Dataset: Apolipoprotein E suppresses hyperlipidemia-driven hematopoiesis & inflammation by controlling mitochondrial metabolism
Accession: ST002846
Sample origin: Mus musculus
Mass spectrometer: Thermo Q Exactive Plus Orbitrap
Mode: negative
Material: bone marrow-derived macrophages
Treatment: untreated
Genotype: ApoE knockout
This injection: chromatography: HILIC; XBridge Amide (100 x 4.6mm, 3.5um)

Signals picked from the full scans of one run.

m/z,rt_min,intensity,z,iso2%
176.9812,7.97,3.9e5,-,-
172.0618,7.97,3.2e5,-,-
164.8363,7.97,2.9e5,-,-
194.9557,7.97,2.6e5,-,-
112.9225,7.97,2.5e5,-,-
150.0231,7.97,2.3e5,-,-
164.9615,7.97,2.1e5,-,-
125.9003,7.97,1.9e5,-,-
178.9786,7.97,1.3e5,-,-
114.0197,7.97,1.3e5,-,-
202.9875,7.97,1.1e5,-,-
174.0076,7.97,6.8e4,-,-
239.0692,7.97,6.4e4,-,-
242.0341,7.97,6.1e4,-,-
170.8334,7.99,3.2e5,-,-
182.0460,7.99,2.7e5,-,-
188.9817,7.99,2.4e5,-,-
111.0200,7.99,2.3e5,-,-
188.0566,7.99,2.2e5,-,-
157.8627,7.99,2.2e5,-,-
168.8363,7.99,2.1e5,-,-
234.9759,7.99,2.0e5,-,-
174.8397,7.99,2.0e5,-,-
172.8425,7.99,1.9e5,-,-
172.8303,7.99,1.8e5,-,-
281.0013,7.99,1.5e5,-,-
126.0562,7.99,1.4e5,-,-
156.8659,7.99,1.4e5,-,-
218.0065,7.99,1.3e5,-,-
170.0461,7.99,1.2e5,-,-
398.1049,7.99,1.1e5,-,-
300.0678,7.99,1.0e5,-,-
269.1031,7.99,1.0e5,-,-
278.0109,7.99,8.4e4,-,-
201.1498,7.99,8.2e4,-,-
249.0404,7.99,7.6e4,-,-
263.1134,7.99,7.5e4,-,-
281.0339,7.99,6.8e4,-,-
117.9287,7.99,6.5e4,-,-
167.8343,8.02,4.7e5,-,-
154.8689,8.02,2.4e5,-,-
169.8344,8.02,2.0e5,-,-
156.0304,8.02,2.0e5,-,-
190.9704,8.02,1.4e5,-,-
161.8423,8.02,1.3e5,-,-
134.9003,8.02,1.2e5,-,-
171.8316,8.02,1.0e5,-,-
224.0334,8.02,9.3e4,-,-
253.0390,8.02,6.3e4,-,-
258.0750,8.05,1.0e6,-,-
83.0254,8.05,5.2e5,-,-
260.0720,8.05,3.5e5,-,-
180.0434,8.05,1.3e5,-,-
195.9059,8.05,1.1e5,-,-
159.9393,8.05,1.0e5,-,-
119.0304,8.05,9.7e4,-,-
256.8220,8.05,7.5e4,-,-
100.0403,8.05,6.7e4,-,-
194.9060,8.08,7.2e5,-,-
120.0384,8.08,5.6e5,-,-
151.0613,8.08,3.8e5,-,-
163.0613,8.08,3.3e5,-,-
143.0715,8.08,3.2e5,-,-
259.8162,8.08,3.2e5,-,-
275.0359,8.08,2.8e5,-,-
236.9528,8.08,2.6e5,-,-
145.0144,8.08,2.2e5,-,-
125.9000,8.08,1.9e5,-,-
276.9148,8.08,1.3e5,-,-
196.0729,8.08,1.3e5,-,-
192.9675,8.08,9.4e4,-,-
273.0567,8.08,9.3e4,-,-
213.8798,8.08,8.8e4,-,-
277.0962,8.08,7.9e4,-,-
186.0175,8.08,7.2e4,-,-
263.8895,8.08,6.9e4,-,-
174.8293,8.08,6.8e4,-,-
211.9310,8.08,6.4e4,-,-
227.0561,8.08,6.4e4,-,-
186.1136,8.08,5.6e4,-,-
219.8457,8.08,4.8e4,-,-
255.8223,8.11,8.5e5,-,-
257.8193,8.11,7.9e5,-,-
96.9697,8.11,6.1e5,-,-
116.9286,8.11,6.1e5,-,-
171.1029,8.11,4.8e5,-,-
137.0357,8.11,4.7e5,-,-
134.9435,8.11,4.2e5,-,-
297.8693,8.11,2.1e5,-,-
98.9667,8.11,2.0e5,-,-
230.0471,8.11,2.0e5,-,-
184.0205,8.11,1.8e5,-,-
299.8663,8.11,1.8e5,-,-
286.9120,8.11,1.8e5,-,-
246.0209,8.11,1.7e5,-,-
213.0173,8.11,1.4e5,-,-
271.0410,8.11,1.4e5,-,-
206.0025,8.11,1.3e5,-,-
326.1249,8.11,1.3e5,-,-
221.9765,8.11,1.2e5,-,-
261.8925,8.11,1.1e5,-,-
244.0317,8.11,1.1e5,-,-
119.0394,8.11,1.0e5,-,-
327.0676,8.11,1.0e5,-,-
152.9960,8.11,1.0e5,-,-
278.9119,8.11,8.6e4,-,-
365.8958,8.11,7.2e4,-,-
438.1348,8.11,7.0e4,-,-
129.0923,8.11,6.7e4,-,-
259.0594,8.11,6.7e4,-,-
148.0500,8.11,6.5e4,-,-
301.8633,8.11,5.7e4,-,-
119.0254,8.11,5.1e4,-,-
122.9758,8.14,6.5e4,-,-
221.0819,8.14,4.5e4,-,-
132.9675,8.16,2.4e5,-,-
237.0901,8.16,1.4e5,-,-
191.0350,8.16,1.1e5,-,-
251.1056,8.16,5.0e4,-,-
241.1084,8.16,4.1e4,-,-
149.0609,8.19,1.1e6,-,-
144.0303,8.19,7.2e5,-,-
173.0264,8.19,7.2e5,-,-
158.0144,8.19,6.4e5,-,-
126.0197,8.19,5.8e5,-,-
157.0118,8.19,2.9e5,-,-
110.9855,8.19,2.3e5,-,-
181.0144,8.19,2.1e5,-,-
172.0301,8.19,2.0e5,-,-
72.9932,8.19,1.4e5,-,-
172.9859,8.19,1.3e5,-,-
114.9363,8.19,1.2e5,-,-
101.0051,8.19,1.2e5,-,-
114.9207,8.19,7.9e4,-,-
241.0717,8.19,5.9e4,-,-
367.8929,8.19,5.8e4,-,-
259.0827,8.19,5.7e4,-,-
253.8270,8.19,5.7e4,-,-
269.2123,8.19,5.6e4,-,-
120.0568,8.19,4.5e4,-,-
130.1274,8.19,3.6e4,-,-
189.0770,8.22,6.1e5,-,-
158.9392,8.22,4.9e5,-,-
175.0249,8.22,4.1e5,-,-
176.0930,8.22,1.6e5,-,-
134.9757,8.22,8.4e4,-,-
216.1321,8.22,7.5e4,-,-
89.1986,8.22,6.1e4,-,-
255.0875,8.22,5.2e4,-,-
235.0613,8.22,4.8e4,-,-
173.0456,8.25,4.2e5,-,-
203.0563,8.25,4.1e5,-,-
126.9051,8.25,3.9e5,-,-
135.9711,8.25,2.7e5,-,-
215.0557,8.25,2.1e5,-,-
99.0451,8.25,1.8e5,-,-
215.1198,8.25,1.3e5,-,-
95.0251,8.25,6.7e4,-,-
174.1219,8.25,6.0e4,-,-
181.0350,8.25,5.5e4,-,-
155.0084,8.25,4.7e4,-,-
71.0139,8.28,7.2e5,-,-
133.0523,8.28,2.1e5,-,-
114.9362,8.28,1.3e5,-,-
141.0216,8.28,1.3e5,-,-
163.0244,8.28,8.7e4,-,-
127.0766,8.28,8.5e4,-,-
154.9952,8.28,5.7e4,-,-
109.0408,8.28,4.9e4,-,-
121.0314,8.31,4.2e5,-,-
120.0352,8.31,1.4e5,-,-
277.0331,8.31,1.4e5,-,-
217.0212,8.31,1.4e5,-,-
114.9207,8.31,9.6e4,-,-
130.0824,8.31,8.6e4,-,-
230.0305,8.31,7.0e4,-,-
278.9817,8.31,6.2e4,-,-
198.9758,8.31,4.0e4,-,-
199.0086,8.31,3.8e4,-,-
215.0222,8.33,5.3e5,-,-
156.0015,8.33,3.7e5,-,-
223.0201,8.33,2.6e5,-,-
125.9003,8.33,2.2e5,-,-
283.0297,8.33,1.8e5,-,-
214.9477,8.33,1.6e5,-,-
141.0113,8.33,1.5e5,-,-
217.0190,8.33,1.5e5,-,-
215.0189,8.33,1.5e5,-,-
337.0546,8.33,7.4e4,-,-
140.9719,8.33,6.7e4,-,-
61.0203,8.33,5.9e4,-,-
136.0405,8.33,5.3e4,-,-
216.9430,8.33,4.5e4,-,-
191.1078,8.33,4.5e4,-,-
319.1403,8.33,4.2e4,-,-
140.9558,8.33,3.8e4,-,-
255.2331,8.36,8.2e5,-,-
143.0350,8.36,8.2e5,-,-
239.0772,8.36,6.1e5,-,-
283.2644,8.36,5.8e5,-,-
242.0519,8.36,4.5e5,-,-
367.1057,8.36,3.8e5,-,-
157.1235,8.36,1.4e5,-,-
205.0529,8.36,1.3e5,-,-
366.1096,8.36,1.3e5,-,-
119.0307,8.36,8.5e4,-,-
214.3844,8.36,7.7e4,-,-
227.1654,8.36,4.8e4,-,-
199.0725,8.36,4.3e4,-,-
113.0245,8.39,8.2e5,-,-
71.0139,8.39,7.7e5,-,-
215.0244,8.39,4.3e5,-,-
91.0303,8.39,2.4e5,-,-
232.0099,8.39,1.8e5,-,-
215.0469,8.39,1.8e5,-,-
214.7028,8.39,1.2e5,-,-
215.6862,8.39,8.1e4,-,-
261.0594,8.39,6.8e4,-,-
114.9206,8.39,6.4e4,-,-
319.0078,8.39,6.4e4,-,-
141.0922,8.39,4.3e4,-,-
141.0247,8.42,6.4e4,-,-
279.0470,8.42,5.5e4,-,-
255.0724,8.45,6.8e5,-,-
360.1303,8.45,4.1e5,1,-
136.9913,8.45,2.3e5,-,-
146.0824,8.45,1.4e5,-,-
194.0462,8.45,1.1e5,-,-
215.1501,8.45,9.2e4,-,-
180.0733,8.45,8.8e4,-,-
260.0237,8.45,8.7e4,-,-
119.0394,8.45,8.3e4,-,-
255.9963,8.45,8.0e4,-,-
214.9203,8.45,7.0e4,-,-
299.0987,8.45,6.9e4,-,-
132.0304,8.45,6.3e4,-,-
144.0384,8.45,5.3e4,-,-
216.0448,8.45,5.2e4,-,-
281.0699,8.45,4.9e4,-,-
336.0027,8.45,4.6e4,-,-
138.9877,8.47,3.8e5,-,-
269.0878,8.47,3.7e5,-,-
296.1353,8.47,3.5e5,-,-
116.0671,8.47,3.2e5,-,-
253.9992,8.47,2.2e5,-,-
210.0043,8.47,2.0e5,-,-
238.0252,8.47,2.0e5,-,-
174.0305,8.47,1.7e5,-,-
324.0940,8.47,1.6e5,-,-
105.0193,8.47,1.6e5,-,-
248.9733,8.47,1.5e5,-,-
215.1168,8.47,1.4e5,-,-
156.0053,8.47,1.4e5,-,-
215.0500,8.47,1.1e5,-,-
116.0647,8.47,1.1e5,-,-
235.9736,8.47,1.0e5,-,-
127.8975,8.47,9.5e4,-,-
185.0127,8.47,9.4e4,-,-
214.9504,8.47,8.6e4,-,-
157.0144,8.47,8.3e4,-,-
116.0860,8.47,7.9e4,-,-
213.0438,8.47,7.8e4,-,-
399.0969,8.47,7.4e4,-,-
119.0316,8.47,7.2e4,-,-
240.0225,8.47,6.5e4,-,-
383.1231,8.47,6.2e4,-,-
263.0577,8.47,6.1e4,-,-
262.1296,8.47,5.1e4,-,-
166.0147,8.47,5.0e4,-,-
88.8516,8.47,5.0e4,-,-
350.1098,8.47,4.9e4,-,-
247.0825,8.47,4.8e4,-,-
119.0500,8.47,4.7e4,-,-
336.8991,8.47,4.6e4,-,-
119.0701,8.47,3.5e4,-,-
198.0749,8.50,1.0e6,1,-
278.0438,8.50,4.9e5,-,-
262.0696,8.50,4.2e5,-,-
116.0752,8.50,3.3e5,-,-
276.0546,8.50,3.3e5,-,-
217.0380,8.50,2.4e5,-,-
124.0404,8.50,2.1e5,-,-
116.1053,8.50,1.7e5,-,-
148.9648,8.50,1.6e5,-,-
190.0045,8.50,1.5e5,-,-
274.0609,8.50,1.4e5,-,-
94.9807,8.50,1.4e5,-,-
284.2677,8.50,1.3e5,-,-
180.0751,8.50,1.2e5,-,-
254.1067,8.50,1.1e5,-,-
137.9913,8.50,9.7e4,-,-
216.0428,8.50,9.3e4,-,-
218.0402,8.50,8.8e4,-,-
115.8137,8.50,8.7e4,-,-
104.9749,8.50,8.1e4,-,-
201.0408,8.50,7.3e4,-,-
150.9620,8.50,6.3e4,-,-
342.0785,8.50,5.4e4,-,-
188.1011,8.50,4.4e4,-,-
159.0859,8.50,3.7e4,-,-
187.0418,8.50,3.7e4,-,-
116.0761,8.53,4.4e5,-,-
212.0597,8.53,4.3e5,-,-
117.0689,8.53,2.0e5,-,-
116.1170,8.53,1.2e5,-,-
185.0459,8.53,1.1e5,-,-
100.0039,8.53,8.3e4,-,-
272.0543,8.53,6.8e4,-,-
176.0276,8.53,5.9e4,-,-
273.1710,8.53,5.3e4,-,-
217.0831,8.53,5.2e4,-,-
181.0637,8.53,5.0e4,-,-
445.1876,8.53,4.8e4,-,-
176.0931,8.53,4.4e4,-,-
191.0350,8.53,3.7e4,-,-
232.0911,8.53,3.5e4,-,-
123.9022,8.56,6.0e5,-,-
214.0490,8.56,5.8e5,-,-
116.3304,8.56,9.2e4,-,-
229.1082,8.59,3.9e5,1,-
217.0718,8.59,3.0e5,-,-
116.2020,8.59,1.9e5,-,-
245.1394,8.59,1.4e5,-,-
115.9408,8.59,1.2e5,-,-
232.9794,8.59,1.1e5,-,-
232.9248,8.59,9.9e4,-,-
322.1331,8.59,6.6e4,-,-
209.0489,8.59,5.7e4,-,-
167.0237,8.59,5.7e4,-,-
101.0608,8.61,4.7e5,-,-
116.0679,8.61,3.9e5,-,-
172.9581,8.61,3.4e5,-,-
127.0402,8.61,3.3e5,-,-
286.9122,8.61,2.5e5,-,-
116.0258,8.61,1.9e5,-,-
79.9570,8.61,1.9e5,-,-
252.9788,8.61,1.7e5,-,-
215.0561,8.61,1.6e5,-,-
197.0128,8.61,1.4e5,-,-
183.9632,8.61,1.3e5,-,-
288.9091,8.61,9.5e4,-,-
166.0290,8.61,8.9e4,-,-
179.9975,8.61,8.7e4,-,-
325.1142,8.61,8.4e4,-,-
211.0016,8.61,7.1e4,-,-
237.0769,8.61,6.8e4,-,-
331.0626,8.61,6.1e4,-,-
115.0767,8.61,5.4e4,-,-
211.9311,8.61,5.4e4,-,-
261.0981,8.61,5.2e4,-,-
220.9959,8.61,4.7e4,-,-
204.0434,8.61,3.9e4,-,-
245.0434,8.64,7.7e5,1,32
250.9816,8.64,3.6e5,-,-
181.9662,8.64,3.2e5,-,-
173.0457,8.64,1.8e5,-,-
196.9945,8.64,1.0e5,-,-
275.0544,8.64,8.4e4,-,-
88.9368,8.64,7.1e4,-,-
141.1913,8.64,5.8e4,-,-
65.0145,8.67,9.5e5,-,-
304.0711,8.67,9.4e5,-,-
124.0444,8.67,6.8e5,-,-
141.0229,8.67,1.7e5,-,-
416.0224,8.67,1.1e5,-,-
198.0081,8.67,1.0e5,-,-
375.9503,8.67,9.4e4,-,-
328.1172,8.67,9.1e4,-,-
227.0594,8.67,8.0e4,-,-
268.9012,8.67,7.2e4,-,-
167.8778,8.67,6.5e4,-,-
141.3634,8.67,3.9e4,-,-
297.9728,8.70,7.2e5,-,-
88.0043,8.70,6.1e5,-,-
124.0003,8.70,5.3e5,-,-
123.9691,8.70,4.7e5,-,-
124.2928,8.70,3.6e5,-,-
123.7218,8.70,2.8e5,-,-
326.1097,8.70,2.1e5,-,-
417.1555,8.70,1.4e5,-,-
340.0199,8.70,1.3e5,-,-
191.0926,8.70,1.2e5,-,-
207.0299,8.70,1.1e5,-,-
104.0353,8.70,1.0e5,-,-
160.9116,8.70,9.9e4,-,-
118.0228,8.70,9.8e4,-,-
299.9694,8.70,8.3e4,-,-
174.0773,8.70,7.2e4,-,-
139.0514,8.70,6.6e4,-,-
271.0040,8.73,9.5e5,-,-
302.0007,8.73,8.1e5,-,-
193.0507,8.73,5.4e5,-,-
292.1404,8.73,5.1e5,1,-
149.0609,8.73,4.7e5,-,-
74.0249,8.73,4.0e5,-,-
124.0225,8.73,3.6e5,-,-
191.0563,8.73,3.3e5,-,-
221.0820,8.73,2.8e5,-,-
123.9585,8.73,2.7e5,-,-
123.9905,8.73,2.6e5,-,-
